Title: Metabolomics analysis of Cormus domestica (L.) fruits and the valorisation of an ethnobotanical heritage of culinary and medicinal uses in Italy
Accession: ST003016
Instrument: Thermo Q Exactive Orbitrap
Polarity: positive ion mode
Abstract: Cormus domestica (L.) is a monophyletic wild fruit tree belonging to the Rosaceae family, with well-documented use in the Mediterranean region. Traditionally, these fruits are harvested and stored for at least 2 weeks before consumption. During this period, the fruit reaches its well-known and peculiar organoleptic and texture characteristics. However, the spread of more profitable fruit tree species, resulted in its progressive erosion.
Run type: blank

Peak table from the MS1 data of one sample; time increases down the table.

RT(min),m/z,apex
4.76,244.1541,3.8e5
4.76,272.1854,2.8e5
4.78,221.0781,3.4e5
4.80,171.1015,4.4e5
4.80,243.1200,3.7e5
4.80,155.0699,3.1e5
4.80,213.1096,2.8e5
4.80,181.0829,1.0e6
4.80,249.1094,2.6e5
4.80,271.1149,2.6e5
4.80,334.2221,2.6e5
4.83,149.0344,5.6e5
4.83,146.0598,4.5e5
4.83,319.0785,2.7e5
4.85,235.0937,2.6e5
4.85,173.9847,1.8e6
4.86,119.9867,4.7e5
4.86,255.1199,2.7e5
4.87,165.0910,3.3e5
4.91,239.0887,1.5e6
4.91,274.2010,3.3e5
4.91,165.0911,3.3e5
4.93,432.2799,2.2e6
4.93,437.2352,1.2e6
4.93,211.1329,2.8e5
4.93,234.1333,2.6e5
4.93,446.2591,1.6e6
4.93,217.1068,9.5e5
4.93,262.1647,5.1e5
4.93,415.2535,3.9e5
4.94,451.2145,1.2e6
4.94,443.2119,3.1e5
4.94,460.2384,1.8e6
4.94,465.1938,1.8e6
4.94,429.2320,2.6e5
4.96,183.0622,4.4e5
4.96,246.1331,3.3e5
4.96,251.0887,4.7e5
4.97,361.1466,5.5e5
4.97,356.1911,5.4e5
4.97,274.1646,5.1e5
4.98,202.1435,5.5e5
4.99,188.1279,1.5e6
4.99,142.1225,6.1e5
4.99,233.1856,3.8e5
4.99,124.1119,3.1e5
4.99,241.0800,2.8e5
5.01,94.9550,3.3e5
5.03,241.0580,4.3e5
5.03,139.0386,3.2e5
5.04,241.0809,3.9e5
5.04,250.1282,3.7e5
5.04,248.1126,3.5e5
5.05,173.9847,1.9e6
5.05,347.1309,4.4e5
5.06,144.9820,2.8e5
5.07,141.9510,2.8e5
5.08,416.2485,3.3e5
5.08,199.0945,2.7e5
5.08,259.1517,2.6e5
5.09,173.9847,1.9e6
5.10,303.0385,8.8e5
5.10,198.1275,6.8e5
5.10,309.0554,4.0e5
5.10,459.1467,3.4e5
5.10,238.1168,3.1e5
5.12,173.9847,1.8e6
5.12,153.0336,1.4e6
5.12,157.9776,3.1e5
5.13,179.1059,2.7e5
5.13,161.0595,1.2e6
5.13,292.1984,2.6e5
5.13,195.0654,2.6e5
5.14,139.0388,4.2e5
5.15,476.3060,1.6e6
5.15,459.2795,3.6e5
5.16,481.2614,1.2e6
5.17,495.2406,1.2e6
5.17,509.2200,1.8e6
5.17,490.2853,1.4e6
5.18,504.2645,1.6e6
5.18,153.0544,4.7e5
5.18,487.2382,2.7e5
5.20,243.1200,4.9e5
5.21,173.9846,1.9e6
5.21,312.2166,2.9e5
5.22,144.9818,2.6e5
5.24,172.1329,1.5e6
5.24,400.2173,5.8e5
5.24,405.1727,3.9e5
5.24,194.1146,3.7e5
5.27,144.9818,2.7e5
5.29,182.1901,5.8e5
5.30,213.1095,3.3e5
5.31,139.0388,4.4e5
5.31,281.2665,3.2e5
5.31,460.2747,2.9e5
5.31,312.2167,2.8e5
5.33,265.1044,2.6e5
5.34,157.0859,3.7e5
5.34,203.1275,3.1e5
5.35,503.3057,2.7e5
5.36,520.3323,1.2e6
5.36,525.2876,9.8e5
5.37,281.1281,3.2e5
5.37,534.3115,1.0e6
5.38,553.2461,1.6e6
5.38,548.2907,1.2e6
5.38,539.2669,1.1e6
5.38,288.1177,4.9e5
5.39,221.1142,3.9e5
5.39,135.0230,3.5e5
5.45,130.1225,3.0e5
5.47,195.0622,4.9e5
5.47,232.1541,1.0e6
5.47,246.1697,4.6e5
5.47,213.1458,3.0e5
5.47,232.1693,2.5e5
5.48,444.2435,5.1e5
5.48,274.2010,3.5e5
5.48,449.1988,3.1e5
5.48,369.3512,2.6e5
5.49,260.1854,1.8e6
5.50,163.0752,7.8e5
5.50,155.0701,4.2e5
5.50,97.0647,5.5e5
5.50,186.1850,3.6e5
5.51,207.0989,1.4e6
5.53,255.1199,2.9e5
5.54,253.1406,9.9e5
5.54,564.3586,7.5e5
5.54,569.3139,6.0e5
5.54,296.1515,3.6e5
5.55,303.1412,6.0e5
5.55,583.2931,5.7e5
5.55,578.3378,5.4e5
5.55,178.1588,3.2e5
5.56,310.1308,9.9e5
5.56,597.2724,7.6e5
5.56,592.3170,6.5e5
5.56,321.1218,2.7e5
5.57,307.6531,2.8e5
5.57,191.1037,3.5e5
5.60,271.1513,4.1e5
5.61,248.1490,2.7e5
5.61,139.0388,4.0e5
5.63,156.1381,3.2e5
5.64,174.1486,7.4e5
5.65,212.1642,2.6e5
5.65,252.2166,8.5e5
5.66,181.0285,1.1e6
5.66,196.1303,6.2e5
5.67,251.0887,5.0e5
5.67,165.0911,4.5e5
5.67,246.1331,3.1e5
5.67,199.1329,3.0e5
5.67,263.1251,3.7e5
5.68,207.1588,1.4e6
5.69,103.0752,1.2e6
5.69,488.2697,4.5e5
5.71,608.3845,5.3e5
5.71,315.6870,5.2e5
5.71,318.1646,3.3e5
5.71,622.3640,3.1e5
5.71,613.3401,2.9e5
5.72,322.6766,5.1e5
5.72,329.6661,7.8e5
5.72,332.1438,7.2e5
5.72,325.1540,4.6e5
5.72,641.2987,3.1e5
5.72,636.3435,2.8e5
5.73,141.0908,1.1e6
5.74,251.1250,1.0e6
5.74,227.1273,3.0e5
5.75,267.1200,1.4e6
5.75,199.1438,4.9e5
5.76,215.0699,5.9e5
5.76,262.1647,5.1e5
5.76,237.0518,3.8e5
5.77,109.1011,2.0e6
5.77,173.1170,6.8e5
5.77,262.2010,5.7e5
5.77,290.1959,3.2e5
5.77,276.1803,2.6e5
5.78,239.1249,1.8e6
5.78,202.1798,4.3e5
5.78,194.0073,3.6e5
5.78,265.1044,2.7e5
5.80,253.1043,6.1e5
5.80,139.0388,3.7e5
5.80,274.2010,3.1e5
5.80,192.1147,2.6e5
5.80,342.2635,1.1e6
5.80,165.0909,3.2e5
5.80,198.1486,2.7e5
5.81,197.0780,8.6e5
5.81,233.1144,3.9e5
5.81,107.0701,1.1e6
5.82,130.9650,7.2e5
5.82,256.1903,2.6e5
